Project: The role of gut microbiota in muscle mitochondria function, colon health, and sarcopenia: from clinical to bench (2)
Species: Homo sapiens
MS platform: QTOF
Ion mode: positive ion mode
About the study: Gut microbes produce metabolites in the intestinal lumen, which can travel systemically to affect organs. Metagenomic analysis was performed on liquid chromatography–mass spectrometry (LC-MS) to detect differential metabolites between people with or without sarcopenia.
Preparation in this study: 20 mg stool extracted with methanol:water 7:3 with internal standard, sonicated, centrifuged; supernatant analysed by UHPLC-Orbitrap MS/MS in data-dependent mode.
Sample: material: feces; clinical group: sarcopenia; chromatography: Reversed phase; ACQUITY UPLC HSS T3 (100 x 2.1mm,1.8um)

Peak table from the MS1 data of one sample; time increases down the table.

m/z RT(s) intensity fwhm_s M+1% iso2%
89.1 54 9.5e2 2 - -
124.0 54 7.6e2 3 - -
275.0 54 5.1e2 8 - -
419.0 54 3.3e2 3 - -
405.0 54 3.0e2 2 - -
156.1 55 2.1e3 3 - -
171.1 55 2.1e3 4 - -
181.0 55 1.4e3 7 - -
200.2 55 1.3e3 3 - -
339.0 55 9.6e2 4 - -
126.1 55 5.8e2 3 - -
91.5 55 5.2e2 6 - -
60.1 55 4.8e2 4 - -
559.0 55 4.1e2 2 - -
117.0 55 1.4e3 6 - -
103.0 55 9.5e2 7 - -
287.2 55 7.8e2 5 - -
307.0 55 7.8e2 5 - -
386.0 55 7.1e2 5 - -
76.0 55 6.4e2 6 - -
387.0 55 6.2e2 4 - -
78.0 55 5.2e2 7 - -
85.0 55 4.3e2 5 - -
137.5 55 4.1e2 12 - -
263.0 55 3.9e2 2 - -
137.1 55 3.5e2 2 - -
185.2 55 2.9e2 3 - -
75.0 56 2.4e3 7 - -
179.0 56 2.2e3 6 - -
122.5 56 1.5e3 7 - -
333.0 56 1.3e3 6 - -
236.2 56 7.3e2 4 - -
164.0 56 5.1e2 3 - -
93.1 56 4.8e2 4 - -
217.0 56 3.9e2 3 - -
83.5 56 2.0e3 6 - -
82.0 56 2.0e3 7 - -
74.5 56 1.6e3 7 - -
99.0 56 1.3e3 12 - -
109.1 56 1.1e3 5 - -
122.0 56 1.1e3 7 - -
51.5 56 7.8e2 8 - -
75.5 56 5.0e2 6 - -
119.0 56 4.4e2 4 - -
134.0 56 3.3e2 5 - -
368.0 56 3.2e2 6 - -
132.1 57 2.1e3 4 - -
242.0 57 2.0e3 5 - -
78.0 57 9.2e2 3 - -
130.5 57 6.4e2 7 - -
302.0 57 4.4e2 3 - -
234.0 57 2.9e2 2 - -
246.2 57 1.9e3 6 - -
258.0 57 1.9e3 6 - -
352.0 57 1.4e3 5 29 -
213.1 57 1.2e3 4 - -
114.1 57 8.7e2 3 - -
215.0 57 6.8e2 6 - -
98.5 57 6.4e2 7 - -
152.1 57 6.0e2 3 - -
195.0 57 5.8e2 11 - -
169.1 57 4.2e2 5 - -
244.0 57 4.0e2 8 - -
293.0 57 3.6e2 6 - -
139.1 57 3.6e2 2 - -
289.1 57 3.1e2 2 - -
183.1 58 2.2e3 3 - -
118.1 58 2.1e3 4 - -
84.1 58 2.0e3 7 - -
124.0 58 1.7e3 4 - -
216.2 58 1.7e3 3 - -
130.1 58 1.1e3 2 - -
195.2 58 1.1e3 3 - -
131.1 58 1.1e3 3 - -
165.1 58 1.0e3 3 - -
137.0 58 7.5e2 6 - -
180.0 58 6.6e2 6 - -
182.1 58 5.8e2 5 - -
360.2 58 5.4e2 2 - -
229.1 58 4.9e2 5 - -
197.0 58 4.3e2 5 - -
51.0 58 3.9e2 4 - -
182.1 58 3.6e2 4 - -
219.1 58 3.6e2 4 - -
251.1 58 3.5e2 2 - -
153.1 58 2.0e3 5 - -
130.1 58 1.5e3 3 - -
357.2 58 1.1e3 3 - -
172.1 58 1.1e3 3 - -
135.1 58 1.0e3 2 - -
138.1 58 9.6e2 4 - -
116.1 58 7.9e2 2 - -
272.2 58 5.6e2 2 - -
336.0 58 2.9e2 3 - -
227.1 59 7.9e2 5 - -
66.0 59 7.4e2 9 - -
83.1 59 4.1e2 6 - -
247.1 59 3.8e2 4 - -
140.0 59 3.8e2 6 - -
63.0 59 3.7e2 12 - -
